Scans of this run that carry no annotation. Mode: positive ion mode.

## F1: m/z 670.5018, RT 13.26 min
122.0971 (4), 316.1163 (2), 334.1244 (2), 335.1377 (4), 428.2475 (2), 446.2478 (26), 447.2525 (6), 558.3787 (15), 559.3765 (7), 560.3763 (5), 668.5391 (2), 670.5021 (100)

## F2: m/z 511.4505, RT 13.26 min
121.1012 (6), 135.1153 (16), 136.1171 (10), 137.1382 (7), 161.1348 (14), 175.1483 (6), 179.1381 (5), 191.1796 (57), 231.2107 (100), 231.2452 (7), 232.2110 (24), 233.1195 (5), 233.2207 (5), 249.2256 (35), 250.2261 (14), 259.2416 (10), 270.2804 (5), 476.4685 (5), 493.4432 (9), 494.5017 (7), 495.4816 (5), 509.2533 (5), 511.4498 (18)

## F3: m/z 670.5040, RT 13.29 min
122.0950 (4), 123.0931 (1), 146.1183 (2), 196.0920 (1), 278.2260 (1), 316.1102 (1), 317.1183 (2), 334.1310 (6), 374.2174 (1), 428.2393 (2), 439.2978 (1), 446.2535 (14), 447.2522 (2), 448.2609 (2), 481.3679 (1), 558.3769 (24), 559.3817 (10), 560.3797 (1), 655.5772 (1), 667.3654 (2), 667.5925 (2), 668.4695 (1), 668.5557 (2), 670.5044 (100)

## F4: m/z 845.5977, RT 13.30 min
122.0932 (2), 219.0993 (2), 277.1603 (2), 282.1468 (3), 286.1273 (3), 300.1566 (3), 306.1345 (2), 318.1659 (2), 318.1945 (2), 323.1559 (2), 328.1506 (3), 346.1650 (6), 392.2449 (2), 417.2760 (3), 421.2267 (4), 494.2664 (2), 503.2414 (4), 518.2919 (2), 522.2672 (2), 537.3555 (2), 553.3944 (2), 565.2441 (5), 566.2870 (16), 567.2940 (43), 568.2995 (16), 569.3064 (7), 570.3081 (2), 601.4081 (2), 680.6394 (2), 783.5808 (4), 784.5844 (3), 785.6072 (2), 842.5760 (8), 842.6887 (2), 843.6030 (21), 845.5947 (100)

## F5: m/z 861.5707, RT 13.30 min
205.0824 (6), 247.0952 (18), 259.0977 (8), 261.1104 (5), 265.1053 (11), 269.0790 (10), 271.1039 (7), 275.0839 (8), 283.1176 (7), 287.0884 (9), 292.0882 (6), 293.1019 (13), 293.1710 (8), 305.1017 (9), 309.1003 (15), 311.1127 (25), 312.1176 (7), 333.0988 (12), 335.2238 (6), 351.1087 (15), 352.1142 (6), 689.4106 (10), 689.4498 (7), 690.4183 (8), 745.4819 (6), 751.4520 (7), 801.5430 (13), 802.5486 (10), 803.5692 (10), 804.5700 (8), 805.5715 (5), 857.6216 (7), 858.6091 (19), 858.7152 (6), 859.6109 (11), 861.5692 (100)

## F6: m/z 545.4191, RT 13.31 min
159.1131 (2), 275.1956 (1), 293.2084 (2), 295.2132 (1), 361.2345 (4), 362.2360 (2), 444.4196 (2), 542.5339 (2), 543.3604 (1), 543.4044 (2), 543.4388 (2), 543.5696 (1), 545.4185 (100)

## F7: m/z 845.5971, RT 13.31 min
159.1206 (2), 296.1720 (2), 305.1462 (2), 323.1077 (2), 323.1647 (3), 346.1724 (3), 347.1765 (3), 380.1786 (2), 407.2899 (2), 417.2684 (2), 436.2784 (2), 491.3490 (2), 493.2471 (3), 494.2561 (2), 503.2457 (7), 504.2502 (5), 519.3477 (2), 521.2623 (2), 533.2458 (2), 561.3566 (2), 565.2476 (6), 566.2889 (23), 567.2960 (56), 568.2990 (23), 569.3065 (3), 570.3054 (2), 671.4644 (2), 733.4939 (2), 761.5959 (3), 762.6066 (3), 783.5812 (5), 784.5899 (3), 827.7589 (2), 842.5782 (4), 843.6041 (24), 845.5968 (100)

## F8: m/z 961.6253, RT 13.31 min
285.1117 (4), 287.1289 (3), 296.1634 (4), 303.1219 (10), 304.1228 (4), 305.1281 (3), 314.1814 (4), 321.1355 (7), 331.1209 (8), 349.1292 (34), 350.1321 (5), 367.1393 (6), 388.1738 (5), 405.1926 (4), 406.1847 (5), 407.1852 (4), 423.2006 (7), 519.2932 (3), 587.3538 (3), 703.4496 (3), 786.5088 (5), 789.4777 (3), 841.5791 (3), 842.5941 (4), 846.5334 (4), 849.4843 (3), 898.6411 (11), 899.6417 (5), 901.6035 (14), 902.6096 (13), 903.6096 (5), 956.6448 (3), 957.6467 (10), 958.6583 (76), 959.6635 (48), 961.6254 (100)

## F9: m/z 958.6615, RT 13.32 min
275.1299 (4), 285.1161 (4), 286.1174 (3), 303.1209 (10), 304.1274 (6), 313.1084 (3), 321.1354 (12), 331.1195 (11), 342.1697 (4), 343.1778 (3), 349.1290 (36), 350.1341 (6), 359.1826 (3), 360.1834 (5), 367.1382 (9), 370.1709 (4), 378.1896 (4), 388.1741 (4), 390.1844 (3), 406.1886 (9), 423.1992 (8), 447.1807 (3), 786.5154 (4), 789.4727 (5), 838.6095 (4), 841.5712 (4), 842.5858 (3), 896.6259 (7), 897.6221 (5), 898.6277 (7), 900.6375 (4), 901.6032 (8), 902.6047 (5), 955.6083 (3), 956.6446 (33), 958.6600 (100)

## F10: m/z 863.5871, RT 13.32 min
243.0995 (5), 245.0808 (6), 247.0925 (10), 260.0977 (7), 263.0872 (6), 265.1078 (11), 269.0823 (8), 275.0900 (5), 287.0942 (9), 291.0978 (7), 292.0756 (5), 293.1005 (18), 305.1047 (15), 306.1039 (6), 309.0948 (6), 311.1136 (33), 312.1200 (5), 323.1067 (7), 333.1011 (15), 335.1489 (6), 351.1085 (17), 448.2001 (7), 689.4174 (7), 690.4221 (7), 745.4802 (10), 749.4459 (5), 752.4745 (6), 801.5396 (12), 802.5544 (11), 803.5543 (12), 804.5662 (7), 805.5613 (6), 860.6065 (7), 861.5711 (98), 861.7300 (7), 863.5845 (100)

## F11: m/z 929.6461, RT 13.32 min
202.1312 (5), 245.0820 (5), 259.0934 (6), 277.1096 (7), 286.1342 (5), 305.1039 (7), 306.1020 (9), 321.1810 (6), 323.1121 (20), 324.1133 (8), 332.1512 (5), 350.1548 (6), 367.1860 (5), 372.1774 (7), 391.1801 (5), 409.1931 (6), 434.2293 (5), 547.3885 (5), 563.3771 (5), 565.2793 (6), 566.2862 (11), 591.4359 (5), 645.4056 (5), 653.2937 (7), 809.6069 (6), 844.5775 (5), 847.6378 (6), 848.6397 (6), 869.6183 (24), 870.6331 (19), 871.6310 (9), 872.6122 (6), 926.6716 (8), 927.6599 (7), 927.7107 (9), 929.6451 (100)

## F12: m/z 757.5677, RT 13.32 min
122.0998 (3), 172.1135 (4), 172.1698 (3), 228.1378 (3), 274.1490 (5), 299.2054 (3), 302.1011 (4), 302.1417 (2), 307.2132 (2), 319.1302 (2), 320.1202 (4), 320.1613 (4), 341.1723 (4), 376.2479 (3), 410.2232 (2), 431.2526 (10), 432.2383 (6), 437.2152 (2), 493.4121 (2), 515.3823 (17), 516.3900 (4), 518.4008 (2), 533.3183 (6), 543.3696 (5), 561.3800 (4), 607.3716 (3), 627.4175 (2), 645.4413 (21), 646.4492 (3), 647.4417 (4), 679.5252 (4), 753.5775 (2), 754.6127 (4), 755.5161 (4), 755.5713 (4), 757.5722 (100)

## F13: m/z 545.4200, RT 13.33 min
97.1018 (2), 146.1359 (2), 191.1775 (2), 215.1817 (1), 275.2008 (2), 293.2079 (4), 361.2339 (6), 362.2451 (1), 530.4981 (1), 543.3848 (2), 543.4584 (2), 545.4182 (100)

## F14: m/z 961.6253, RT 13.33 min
239.1033 (4), 285.1129 (4), 303.1219 (7), 304.1278 (4), 313.1111 (3), 321.1351 (5), 322.1349 (3), 324.1561 (3), 331.1205 (9), 342.1695 (4), 349.1290 (31), 350.1321 (6), 351.1321 (3), 360.1808 (3), 367.1408 (7), 368.1475 (3), 371.1724 (4), 388.1764 (6), 389.1796 (3), 405.1876 (5), 406.1891 (5), 423.1999 (5), 424.2067 (4), 786.5132 (3), 789.4796 (4), 841.5757 (4), 898.6349 (6), 899.6479 (7), 900.6344 (3), 901.6088 (10), 902.6172 (5), 903.6190 (3), 957.6498 (6), 958.6609 (53), 959.6647 (49), 961.6259 (100)

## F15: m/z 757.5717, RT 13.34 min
121.0894 (3), 172.1134 (3), 224.0968 (2), 263.0968 (3), 267.0904 (2), 299.0577 (2), 306.2093 (3), 319.1228 (3), 320.1083 (2), 320.1454 (3), 371.0980 (3), 388.2469 (2), 403.2570 (3), 404.2360 (4), 431.2564 (11), 432.2361 (13), 449.2709 (2), 487.3296 (2), 515.3251 (3), 515.3833 (14), 516.3752 (6), 533.3137 (3), 533.3575 (2), 534.3224 (2), 543.3828 (3), 544.3541 (5), 545.3674 (3), 561.3779 (2), 562.3918 (4), 627.4284 (2), 645.4460 (16), 646.4491 (7), 649.4026 (3), 754.7077 (2), 755.5493 (3), 757.5718 (100)

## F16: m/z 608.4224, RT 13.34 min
279.2133 (4), 410.6973 (4), 605.4271 (7), 606.4092 (3), 608.4196 (100)

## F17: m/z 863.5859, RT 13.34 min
123.0958 (7), 128.1084 (13), 209.0796 (7), 231.0966 (8), 247.0995 (14), 249.1139 (9), 265.1105 (13), 269.0778 (6), 275.0956 (6), 287.0937 (9), 291.0898 (6), 293.1017 (24), 294.0968 (7), 305.1011 (7), 305.1433 (7), 306.1055 (6), 309.1065 (6), 311.1122 (37), 312.1136 (7), 351.1114 (8), 369.1046 (6), 379.1795 (6), 481.2411 (7), 579.3201 (6), 689.4249 (7), 690.4335 (6), 691.4396 (9), 751.4634 (6), 801.5478 (9), 802.5414 (8), 803.5648 (15), 859.6002 (7), 859.6222 (10), 859.6371 (7), 861.5706 (86), 863.5877 (100)

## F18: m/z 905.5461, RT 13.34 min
137.1335 (4), 207.1215 (4), 235.2052 (6), 360.2528 (4), 380.2491 (4), 459.2307 (5), 461.2321 (3), 473.2306 (6), 487.2547 (4), 515.2465 (6), 516.2505 (4), 517.2547 (7), 532.2508 (4), 533.2546 (13), 534.2606 (4), 537.2244 (10), 555.2394 (7), 581.2088 (5), 587.2684 (7), 589.2797 (9), 591.2773 (6), 606.2862 (7), 607.2878 (5), 609.3298 (4), 651.4688 (5), 813.4978 (7), 814.5007 (6), 815.5157 (4), 831.5095 (6), 832.5204 (7), 887.5375 (23), 887.6392 (4), 888.5356 (8), 902.6240 (7), 903.6075 (18), 905.5438 (100)

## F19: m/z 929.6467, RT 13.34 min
139.1248 (5), 152.0635 (5), 201.0927 (4), 259.0955 (6), 261.1157 (5), 277.1053 (6), 321.1822 (6), 323.1102 (15), 334.1689 (5), 349.1759 (9), 350.1542 (5), 350.1855 (4), 367.1832 (7), 375.2635 (4), 479.3063 (6), 504.3789 (5), 565.2819 (8), 566.2902 (7), 607.2501 (7), 758.5121 (5), 761.5313 (6), 819.5205 (4), 844.5909 (4), 848.6460 (4), 849.6525 (6), 868.6648 (6), 869.6322 (26), 870.6224 (13), 871.6243 (6), 872.6299 (6), 925.6049 (7), 926.6758 (8), 927.5641 (6), 927.6722 (6), 927.7167 (7), 929.6461 (100)

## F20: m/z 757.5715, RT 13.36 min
175.1236 (2), 223.0612 (2), 225.0564 (2), 239.2270 (2), 246.1358 (1), 246.1670 (2), 281.0466 (3), 285.0119 (2), 297.0874 (1), 301.1129 (3), 306.1982 (2), 319.1234 (2), 320.1494 (2), 337.1329 (1), 355.0716 (2), 371.1004 (2), 403.2577 (3), 404.2349 (2), 404.2687 (2), 431.2534 (7), 432.2427 (8), 433.2477 (3), 471.3231 (2), 515.3859 (12), 516.3787 (5), 517.3894 (1), 533.3248 (2), 543.3765 (3), 544.3642 (3), 545.3902 (1), 561.3828 (3), 627.4328 (2), 645.4467 (18), 646.4550 (6), 755.5931 (3), 757.5710 (100)

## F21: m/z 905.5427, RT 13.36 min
461.2524 (5), 503.2280 (5), 515.2435 (8), 517.2554 (7), 531.2429 (6), 533.2579 (8), 537.2278 (11), 538.2230 (9), 555.2479 (12), 556.2288 (6), 560.2271 (6), 581.2188 (8), 582.2405 (5), 587.2468 (11), 589.2789 (11), 591.2726 (5), 606.2769 (8), 607.2794 (14), 613.2414 (6), 625.2540 (6), 631.2479 (20), 785.4636 (5), 831.5042 (8), 832.5045 (7), 833.5110 (6), 847.6221 (6), 885.5356 (6), 887.5245 (12), 888.5249 (7), 888.5699 (7), 901.5400 (6), 902.5971 (6), 902.6872 (7), 903.5652 (11), 903.6205 (13), 905.5463 (100)

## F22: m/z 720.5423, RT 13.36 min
114.0918 (6), 136.1129 (5), 164.1473 (6), 223.1236 (5), 235.1488 (4), 260.1305 (8), 261.1291 (4), 262.1482 (6), 278.1384 (6), 280.1542 (15), 306.1326 (6), 311.2965 (6), 322.1679 (4), 324.1466 (5), 340.1779 (6), 341.1843 (4), 355.2524 (9), 372.2534 (8), 390.2546 (6), 391.2715 (5), 392.2776 (7), 436.2683 (7), 452.3041 (24), 453.3038 (10), 496.2986 (9), 497.3041 (6), 505.3052 (4), 563.3146 (7), 564.4324 (9), 565.4296 (4), 608.4156 (19), 660.5243 (4), 677.4991 (4), 718.5861 (7), 720.5420 (100)

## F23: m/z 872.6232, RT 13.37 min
122.0945 (7), 137.1100 (6), 233.0840 (5), 251.1251 (5), 277.1034 (6), 321.1193 (5), 323.1145 (18), 324.1141 (7), 334.1598 (9), 338.1726 (5), 341.1239 (6), 356.1904 (5), 360.1490 (6), 362.1551 (5), 363.1755 (5), 374.1936 (10), 375.2009 (5), 402.1935 (7), 420.2049 (6), 509.3106 (5), 572.2855 (5), 591.2454 (5), 703.4250 (5), 758.4795 (7), 759.4921 (10), 760.4949 (11), 761.4907 (6), 763.4515 (5), 810.6092 (9), 812.5946 (16), 815.5661 (12), 816.5754 (7), 844.6218 (5), 869.6060 (5), 870.6105 (43), 872.6245 (100)

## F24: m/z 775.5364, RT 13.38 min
115.1087 (1), 173.1550 (2), 177.0930 (2), 193.0910 (2), 214.1580 (1), 221.0786 (3), 239.0911 (1), 265.0703 (5), 266.0769 (2), 267.0828 (5), 283.0849 (2), 285.0931 (1), 335.2233 (4), 336.2284 (2), 391.2811 (1), 477.2017 (2), 514.8952 (1), 535.2675 (1), 549.2523 (1), 551.2794 (6), 552.2826 (2), 589.3329 (3), 590.3367 (1), 591.3240 (1), 605.3999 (1), 607.3429 (2), 663.4054 (14), 664.4099 (5), 665.4228 (6), 666.4442 (2), 716.5013 (1), 718.5198 (2), 719.4651 (4), 772.5667 (2), 773.5636 (2), 775.5332 (100)

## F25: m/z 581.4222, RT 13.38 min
180.0986 (33), 189.1613 (7), 305.1680 (6), 313.1793 (16), 341.2127 (14), 578.4384 (26), 578.5118 (5), 579.2702 (4), 579.4441 (22), 579.5599 (21), 581.4203 (100)

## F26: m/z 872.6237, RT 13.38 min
118.1215 (7), 231.1001 (5), 277.1077 (17), 280.1174 (4), 289.1637 (3), 302.1568 (4), 305.1037 (8), 316.1511 (3), 323.1124 (24), 334.1629 (5), 356.1882 (4), 362.1594 (7), 374.1954 (4), 379.1704 (4), 380.1665 (3), 402.2019 (4), 403.1903 (4), 420.1999 (15), 421.1996 (4), 463.2927 (3), 480.2139 (3), 525.3499 (4), 700.4722 (8), 704.4638 (4), 756.5229 (5), 758.4952 (7), 760.5043 (5), 763.4620 (5), 811.5769 (4), 812.6008 (6), 814.6226 (5), 815.5599 (6), 816.5877 (7), 869.6261 (6), 870.6058 (29), 872.6207 (100)

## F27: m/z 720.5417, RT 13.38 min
122.0936 (4), 145.1027 (3), 146.1332 (4), 224.1024 (4), 234.1100 (3), 234.1510 (8), 235.1559 (3), 260.1272 (3), 261.1325 (4), 262.1343 (4), 263.1260 (4), 280.1552 (16), 281.1622 (4), 304.1119 (3), 306.1268 (3), 392.2759 (13), 393.2824 (6), 410.2939 (4), 411.2930 (4), 418.2624 (3), 436.2589 (4), 437.2783 (4), 452.2983 (18), 453.3074 (5), 469.2743 (3), 478.2706 (3), 497.2980 (4), 504.4044 (4), 564.4260 (6), 565.4295 (6), 566.4081 (6), 608.3605 (3), 608.4119 (7), 716.5486 (3), 716.6784 (6), 720.5414 (100)

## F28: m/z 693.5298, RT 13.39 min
128.1464 (3), 267.0828 (2), 282.2527 (3), 305.2131 (2), 353.2425 (2), 411.2678 (3), 412.2700 (4), 427.3014 (3), 651.4639 (3), 663.4406 (7), 664.4340 (2), 674.5192 (2), 689.4841 (2), 690.5474 (4), 691.4567 (14), 691.5098 (5), 691.5584 (8), 691.6163 (2), 693.5267 (100)

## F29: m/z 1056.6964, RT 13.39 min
146.1168 (9), 302.9703 (8), 350.0978 (8), 352.1789 (5), 380.1921 (12), 398.2000 (8), 416.2056 (9), 444.2043 (18), 445.1938 (16), 462.2225 (6), 500.2649 (7), 518.2716 (7), 996.6772 (16), 997.6845 (17), 998.7184 (11), 1052.7354 (5), 1054.7162 (7), 1056.6951 (100)

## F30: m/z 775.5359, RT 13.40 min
146.1139 (2), 175.0864 (2), 193.0831 (3), 195.1093 (3), 221.0858 (4), 249.0761 (2), 257.1051 (2), 267.0870 (17), 268.0888 (2), 285.0963 (8), 295.1595 (2), 335.2192 (4), 341.1543 (3), 391.2803 (2), 477.2139 (2), 492.3658 (2), 533.2817 (4), 549.2424 (2), 551.2853 (4), 589.3387 (4), 603.3673 (2), 605.3968 (2), 607.3397 (3), 608.3472 (3), 663.4057 (16), 664.4128 (7), 665.4177 (6), 715.4991 (3), 717.5288 (5), 718.5318 (5), 719.4666 (4), 720.4866 (2), 772.5655 (2), 772.6422 (2), 773.5676 (3), 775.5335 (100)

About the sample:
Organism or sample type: Cyanobacteria
Acquired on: maXis
Preparation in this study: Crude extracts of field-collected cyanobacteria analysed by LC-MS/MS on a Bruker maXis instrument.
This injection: method: maXis LC-MS/MS; material: field-collected marine cyanobacteria crude extract
Title: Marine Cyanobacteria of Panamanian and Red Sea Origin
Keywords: cyanobacteria
Repository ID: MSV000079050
